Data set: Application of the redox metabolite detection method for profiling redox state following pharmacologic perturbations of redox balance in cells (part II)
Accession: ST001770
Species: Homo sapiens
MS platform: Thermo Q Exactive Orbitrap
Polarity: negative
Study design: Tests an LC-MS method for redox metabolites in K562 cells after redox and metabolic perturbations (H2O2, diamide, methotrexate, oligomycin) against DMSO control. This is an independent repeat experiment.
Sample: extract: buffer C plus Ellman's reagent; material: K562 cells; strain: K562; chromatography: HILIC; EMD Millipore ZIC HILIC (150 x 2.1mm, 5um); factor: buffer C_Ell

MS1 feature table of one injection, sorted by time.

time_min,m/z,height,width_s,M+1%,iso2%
15.36,115.077,3.6e5,44,-,-
15.36,89.024,3.6e5,26,-,-
15.36,78.959,1.5e5,59,-,-
15.40,94.981,9.2e5,18,-,-
15.40,121.030,7.0e5,22,-,-
15.40,73.029,5.7e5,7,-,-
15.43,96.970,6.0e5,9,-,-
15.47,224.916,1.5e5,241,-,-
15.51,128.035,1.0e6,11,-,-
15.51,213.982,6.4e5,33,-,-
15.54,143.108,6.5e5,22,-,-
15.54,73.030,6.0e5,15,6,-
15.54,96.970,5.9e5,31,-,-
15.58,432.943,6.8e4,20,-,-
15.69,89.024,3.4e5,11,-,-
15.73,94.981,9.2e5,15,-,-
15.73,121.030,6.0e5,13,-,-
15.84,128.035,1.0e6,20,-,-
15.84,89.025,3.4e5,9,-,-
15.84,245.954,1.3e5,22,-,-
15.84,192.920,1.0e5,206,-,-
15.84,140.966,9.8e4,239,-,-
15.86,444.948,2.3e5,27,-,-
15.87,138.002,6.1e4,26,-,-
15.98,121.030,6.5e5,13,-,-
15.98,89.024,3.8e5,11,-,-
15.98,214.000,1.3e5,169,-,-
16.02,128.035,9.5e5,18,-,-
16.02,94.981,8.8e5,22,-,-
16.06,141.002,7.2e4,15,-,-
16.09,94.993,2.3e5,116,-,-
16.13,96.970,4.9e5,26,-,-
16.16,143.108,6.1e5,7,-,-
16.16,89.024,3.5e5,9,4,-
16.20,91.022,7.7e5,20,2,-
16.20,90.971,2.6e5,55,-,-
16.27,363.977,6.2e4,20,16,-
16.31,143.108,6.2e5,9,-,-
16.35,89.024,3.6e5,15,-,-
16.35,129.092,1.8e5,79,-,-
16.38,94.981,8.7e5,15,-,-
16.42,91.022,6.9e5,7,-,-
16.42,143.108,6.0e5,9,-,-
16.49,166.054,3.9e5,291,-,-
16.53,121.030,5.7e5,13,-,-
16.57,94.993,2.7e5,13,-,-
16.64,128.035,9.7e5,22,-,-
16.64,96.970,4.7e5,15,-,-
16.64,89.024,3.7e5,13,-,-
16.64,115.076,3.3e5,9,-,-
16.68,143.108,5.7e5,13,-,-
16.82,94.981,8.5e5,20,-,-
16.86,73.030,5.9e5,61,-,-
16.89,143.108,5.8e5,13,-,-
16.89,121.030,4.8e5,9,-,-
16.89,115.077,3.5e5,11,-,-
16.89,89.025,3.0e5,15,-,-
16.89,94.993,2.9e5,13,-,-
16.97,90.971,2.7e5,44,-,-
17.00,121.030,5.2e5,11,-,-
17.08,94.981,7.9e5,9,-,-
17.11,143.108,6.4e5,18,-,-
17.11,96.970,4.1e5,24,-,-
17.11,222.915,1.8e5,231,-,-
17.11,250.948,1.1e5,170,-,-
17.19,128.035,1.0e6,31,-,-
17.19,73.030,6.2e5,44,-,-
17.19,115.076,3.5e5,13,-,-
17.22,94.981,8.8e5,11,-,-
17.22,121.030,6.2e5,13,-,-
17.22,129.019,2.7e5,114,7,-
17.22,147.030,2.0e5,125,-,-
17.22,335.017,8.0e4,259,14,-
17.33,180.958,1.0e5,234,-,-
17.37,128.035,8.9e5,7,-,-
17.37,89.024,3.7e5,11,-,-
17.37,156.943,2.5e5,241,-,-
17.37,75.009,1.3e5,46,-,-
17.41,91.022,8.6e5,55,3,3
17.41,115.077,3.4e5,11,-,-
17.41,154.960,6.8e4,158,-,-
17.51,143.108,6.7e5,13,-,-
17.51,90.971,2.6e5,13,-,-
17.51,199.000,9.9e4,118,-,-
17.55,91.022,7.7e5,33,-,-
17.59,94.981,8.0e5,15,-,-
17.59,121.030,4.9e5,22,-,-
17.59,94.993,3.2e5,13,-,-
17.66,128.035,8.5e5,9,-,-
17.66,143.108,5.9e5,7,-,-
17.66,74.994,1.0e5,260,-,-
17.77,100.986,2.6e5,118,-,-
17.81,73.030,5.6e5,9,-,-
17.81,122.968,2.5e5,201,-,-
17.88,94.981,7.8e5,7,-,-
17.88,172.971,1.1e5,212,-,-
17.92,94.993,3.6e5,15,-,-
17.95,394.966,7.2e5,32,16,-
17.99,254.919,8.2e4,168,-,-
18.06,194.952,9.0e4,153,-,-
